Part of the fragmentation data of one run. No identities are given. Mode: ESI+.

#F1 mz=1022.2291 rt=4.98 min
mz 373.2738 intensity 100
mz 355.2633 intensity 77
mz 391.2838 intensity 68
mz 374.2762 intensity 29
mz 356.2653 intensity 19
mz 392.2885 intensity 17
mz 337.2516 intensity 9
mz 817.5840 intensity 5

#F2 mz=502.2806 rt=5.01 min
mz 211.1335 intensity 100
mz 197.1178 intensity 57
mz 212.1375 intensity 26
mz 502.2796 intensity 21
mz 196.1124 intensity 9
mz 464.2820 intensity 7
mz 198.1228 intensity 7
mz 500.2651 intensity 6
mz 210.1264 intensity 5
mz 126.0213 intensity 5

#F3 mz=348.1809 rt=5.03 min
mz 197.1175 intensity 100
mz 196.1111 intensity 26
mz 198.1216 intensity 13
mz 348.1818 intensity 6

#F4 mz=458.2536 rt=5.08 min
mz 183.1019 intensity 100
mz 184.1051 intensity 14
mz 182.0965 intensity 10

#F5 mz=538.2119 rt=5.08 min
mz 183.1020 intensity 100
mz 263.0591 intensity 53
mz 182.0963 intensity 18
mz 184.1039 intensity 17
mz 456.3090 intensity 10
mz 337.2487 intensity 8
mz 262.0507 intensity 6
mz 264.0597 intensity 6
mz 235.1345 intensity 4

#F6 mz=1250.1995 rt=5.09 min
mz 350.1713 intensity 100
mz 183.1022 intensity 62
mz 245.1289 intensity 38
mz 217.1320 intensity 34
mz 171.1457 intensity 31
mz 183.1499 intensity 25
mz 136.0753 intensity 24
mz 186.0750 intensity 21
mz 513.2295 intensity 21
mz 550.3866 intensity 17

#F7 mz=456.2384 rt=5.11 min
mz 183.1020 intensity 100
mz 184.1057 intensity 12
mz 182.0963 intensity 10

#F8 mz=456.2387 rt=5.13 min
mz 183.1021 intensity 100
mz 184.1058 intensity 13
mz 182.0958 intensity 12

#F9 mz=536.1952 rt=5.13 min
mz 183.1020 intensity 100
mz 263.0583 intensity 32
mz 184.1058 intensity 14
mz 182.0956 intensity 13
mz 264.0623 intensity 5

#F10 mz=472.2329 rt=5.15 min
mz 199.0968 intensity 100
mz 274.1429 intensity 30
mz 200.0998 intensity 15
mz 183.1016 intensity 14
mz 164.0701 intensity 11
mz 146.0599 intensity 9
mz 171.1018 intensity 8
mz 275.1456 intensity 7
mz 198.0916 intensity 7

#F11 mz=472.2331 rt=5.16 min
mz 199.0969 intensity 100
mz 183.1020 intensity 58
mz 274.1437 intensity 45
mz 207.1194 intensity 18
mz 200.1013 intensity 15
mz 198.0905 intensity 13
mz 196.1068 intensity 13
mz 123.0266 intensity 9
mz 237.0951 intensity 9
mz 164.0705 intensity 8

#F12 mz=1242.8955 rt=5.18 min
mz 373.2726 intensity 100
mz 426.3200 intensity 31
mz 817.5807 intensity 27
mz 374.2760 intensity 25
mz 818.5840 intensity 13
mz 391.2828 intensity 11
mz 355.2619 intensity 10
mz 427.3238 intensity 7
mz 431.2759 intensity 6
mz 799.5707 intensity 6

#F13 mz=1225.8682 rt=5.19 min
mz 373.2726 intensity 100
mz 374.2758 intensity 24
mz 355.2620 intensity 15
mz 817.5793 intensity 13
mz 818.5844 intensity 7
mz 391.2824 intensity 6
mz 799.5690 intensity 4
mz 356.2668 intensity 4

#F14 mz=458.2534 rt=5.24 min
mz 183.1021 intensity 100
mz 184.1054 intensity 11
mz 182.0957 intensity 10

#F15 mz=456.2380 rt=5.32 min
mz 183.1018 intensity 100
mz 184.1053 intensity 13
mz 182.0957 intensity 12

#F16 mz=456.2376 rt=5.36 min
mz 183.1026 intensity 100
mz 182.0965 intensity 12
mz 184.1055 intensity 11

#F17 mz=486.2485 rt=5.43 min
mz 213.1125 intensity 100
mz 214.1159 intensity 14
mz 212.1059 intensity 10
mz 198.0891 intensity 10
mz 274.1429 intensity 9
mz 146.0598 intensity 8

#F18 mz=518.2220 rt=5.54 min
mz 229.0902 intensity 100
mz 230.0931 intensity 18
mz 245.0867 intensity 10
mz 231.0889 intensity 8
mz 214.0675 intensity 8
mz 227.0740 intensity 7
mz 228.0840 intensity 6
mz 230.0598 intensity 5

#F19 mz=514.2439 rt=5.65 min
mz 241.1076 intensity 100
mz 199.0970 intensity 66
mz 240.1009 intensity 13
mz 242.1115 intensity 12
mz 200.0998 intensity 9
mz 198.0910 intensity 8

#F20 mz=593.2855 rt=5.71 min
mz 304.1535 intensity 100
mz 305.1574 intensity 19
mz 593.2835 intensity 17
mz 302.1434 intensity 9
mz 303.1477 intensity 8
mz 183.0999 intensity 6
mz 559.3474 intensity 6
mz 339.2661 intensity 5
mz 449.2097 intensity 4

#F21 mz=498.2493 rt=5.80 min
mz 225.1126 intensity 100
mz 183.1016 intensity 35
mz 226.1152 intensity 14
mz 224.1070 intensity 13
mz 184.0880 intensity 9
mz 182.0958 intensity 4

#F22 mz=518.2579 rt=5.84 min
mz 197.1180 intensity 100
mz 198.1214 intensity 15
mz 196.1115 intensity 12

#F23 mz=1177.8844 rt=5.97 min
mz 357.2786 intensity 100
mz 358.2811 intensity 53
mz 375.2884 intensity 33
mz 785.5910 intensity 24
mz 786.5943 intensity 13
mz 339.2673 intensity 13
mz 376.2919 intensity 8
mz 359.2842 intensity 6
mz 767.5803 intensity 6

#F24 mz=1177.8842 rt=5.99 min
mz 357.2778 intensity 100
mz 358.2814 intensity 25
mz 375.2885 intensity 12
mz 785.5908 intensity 8
mz 339.2672 intensity 6

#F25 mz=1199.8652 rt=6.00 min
mz 415.2810 intensity 100
mz 413.2632 intensity 32
mz 433.2910 intensity 20
mz 416.2840 intensity 20
mz 807.5704 intensity 10
mz 414.2686 intensity 10
mz 434.2983 intensity 5

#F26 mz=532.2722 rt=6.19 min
mz 211.1337 intensity 100
mz 197.1176 intensity 39
mz 529.3689 intensity 28
mz 212.1360 intensity 17
mz 440.2785 intensity 16
mz 210.1260 intensity 15
mz 530.3712 intensity 12
mz 196.1116 intensity 7
mz 484.2697 intensity 5
mz 198.1208 intensity 5

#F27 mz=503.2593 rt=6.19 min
mz 470.3610 intensity 100
mz 339.2670 intensity 76
mz 321.2563 intensity 58
mz 132.1017 intensity 41
mz 215.1791 intensity 21
mz 214.1434 intensity 18
mz 229.1572 intensity 17
mz 211.1479 intensity 13
mz 213.1637 intensity 12
mz 297.2221 intensity 12

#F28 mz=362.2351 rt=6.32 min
mz 360.2886 intensity 100
mz 126.0206 intensity 15
mz 163.0769 intensity 6
mz 126.0636 intensity 5
mz 145.1013 intensity 5
mz 163.1532 intensity 5
mz 228.9480 intensity 4
mz 190.0853 intensity 4
mz 108.0226 intensity 4
mz 118.0732 intensity 4

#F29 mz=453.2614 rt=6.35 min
mz 232.0691 intensity 100
mz 233.0779 intensity 45
mz 282.2786 intensity 26
mz 183.0979 intensity 25
mz 231.0578 intensity 17
mz 132.1018 intensity 13
mz 243.1730 intensity 12
mz 359.1852 intensity 11
mz 209.1607 intensity 10
mz 313.2750 intensity 10

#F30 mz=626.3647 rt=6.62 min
mz 292.2984 intensity 100
mz 623.0305 intensity 43
mz 534.3175 intensity 39
mz 286.0670 intensity 31
mz 293.3014 intensity 25
mz 390.2751 intensity 24
mz 310.3085 intensity 19
mz 624.0339 intensity 19
mz 207.0033 intensity 14
mz 535.3207 intensity 10

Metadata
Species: Mus musculus
Mass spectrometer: impact
Study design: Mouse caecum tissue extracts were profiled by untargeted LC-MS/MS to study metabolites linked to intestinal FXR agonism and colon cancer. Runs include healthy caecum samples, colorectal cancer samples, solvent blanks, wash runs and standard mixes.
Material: caecum tissue
Method: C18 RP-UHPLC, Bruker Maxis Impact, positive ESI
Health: healthy
Extract: methanol-water (1:1)
Study: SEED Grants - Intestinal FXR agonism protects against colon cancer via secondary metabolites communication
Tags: SEED Grants, Mouse, GNPS, Metabolomics
